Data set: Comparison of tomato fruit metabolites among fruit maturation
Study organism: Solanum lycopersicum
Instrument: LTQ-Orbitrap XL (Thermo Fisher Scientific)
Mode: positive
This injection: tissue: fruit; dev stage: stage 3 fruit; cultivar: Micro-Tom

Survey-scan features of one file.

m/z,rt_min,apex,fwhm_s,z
392.288,3.67,5.3e4,537,-
198.771,3.67,4.8e4,16,-
227.103,3.70,6.6e4,25,-
113.132,3.70,6.4e4,419,-
220.039,3.73,4.5e4,181,-
201.112,3.73,4.4e4,152,-
359.104,3.80,1.9e5,33,-
203.118,3.80,1.2e5,21,-
155.107,3.80,7.8e4,495,-
125.986,3.83,1.4e5,248,-
584.218,3.83,5.5e4,21,1
220.118,3.93,2.4e5,27,-
198.773,3.93,4.7e4,10,-
122.096,3.96,1.8e5,10,-
158.118,3.99,1.6e5,23,1
235.185,4.03,8.6e4,8,-
231.170,4.03,7.2e4,17,-
134.987,4.03,6.0e4,220,-
235.177,4.03,5.9e4,33,-
141.959,4.06,2.3e5,389,-
104.115,4.06,4.2e4,244,-
105.070,4.09,1.6e5,18,-
122.096,4.12,2.9e5,14,1
280.049,4.29,8.1e4,23,-
181.086,4.29,4.9e4,25,-
204.027,4.32,4.5e4,159,-
391.284,4.38,1.8e5,552,-
242.085,4.38,6.4e4,31,-
113.964,4.42,4.7e4,489,-
232.154,4.42,4.3e4,272,-
346.222,4.45,4.6e4,266,-
244.238,4.55,7.5e4,18,-
309.144,4.55,5.2e4,29,-
198.773,4.58,4.6e4,8,-
195.088,4.64,3.2e5,14,-
158.003,4.64,2.2e5,342,-
368.155,4.64,4.3e4,27,-
129.055,4.68,9.5e4,23,-
291.107,4.74,1.1e5,25,-
198.775,4.81,4.2e4,21,-
480.171,4.90,1.5e5,17,1
239.139,4.90,1.5e5,17,-
318.155,4.93,1.8e5,25,1
327.338,4.97,4.3e4,13,-
371.316,5.00,6.5e4,546,-
132.004,5.00,4.7e4,427,-
452.176,5.06,2.4e5,17,1
187.181,5.06,4.3e4,23,-
370.171,5.13,1.0e5,23,1
155.003,5.13,6.7e4,366,-
262.128,5.16,2.9e5,25,1
469.145,5.16,2.4e5,15,1
204.123,5.16,5.7e4,282,-
198.777,5.16,4.8e4,33,-
376.233,5.19,4.3e4,199,-
135.102,5.22,9.1e4,17,-
160.133,5.22,4.6e4,14,-
614.229,5.26,4.7e4,16,-
195.088,5.29,3.3e5,50,-
435.082,5.29,4.3e4,19,-
248.186,5.35,5.1e4,34,-
342.212,5.38,4.8e4,18,-
436.342,5.42,4.9e4,199,-
306.191,5.42,4.8e4,213,-
103.112,5.45,3.8e5,9,-
235.176,5.45,4.6e4,38,-
360.132,5.48,1.7e5,18,1
410.202,5.48,7.2e4,17,-
301.092,5.51,5.1e4,24,-
332.134,5.57,2.1e5,23,1
236.059,5.57,4.9e4,23,-
198.778,5.57,4.6e4,30,-
186.076,5.59,2.0e5,21,1
158.081,5.62,2.0e5,22,-
312.130,5.62,1.3e5,23,1
176.107,5.67,4.5e4,17,-
281.159,5.67,4.5e4,36,-
133.086,5.70,2.6e5,22,-
295.139,5.70,1.5e5,22,-
115.075,5.70,1.2e5,28,-
318.191,5.70,5.9e4,268,-
384.115,5.85,1.1e5,13,1
370.171,5.91,2.6e5,26,1
288.180,5.94,7.1e4,18,-
466.192,5.97,1.0e5,16,1
298.176,5.97,1.0e5,19,1
165.167,6.00,1.0e5,15,2
156.654,6.00,7.5e4,15,-
217.107,6.00,6.3e4,24,-
266.186,6.00,4.7e4,22,-
188.071,6.03,3.3e5,5,-
329.327,6.03,4.7e4,13,-
198.772,6.13,4.5e4,25,-
532.225,6.17,4.6e4,16,-
205.106,6.19,4.3e4,15,-
124.015,6.22,5.5e4,462,-
327.301,6.22,4.2e4,8,-
205.092,6.24,1.0e5,8,-
194.081,6.26,1.4e5,73,-
327.313,6.26,4.5e4,42,-
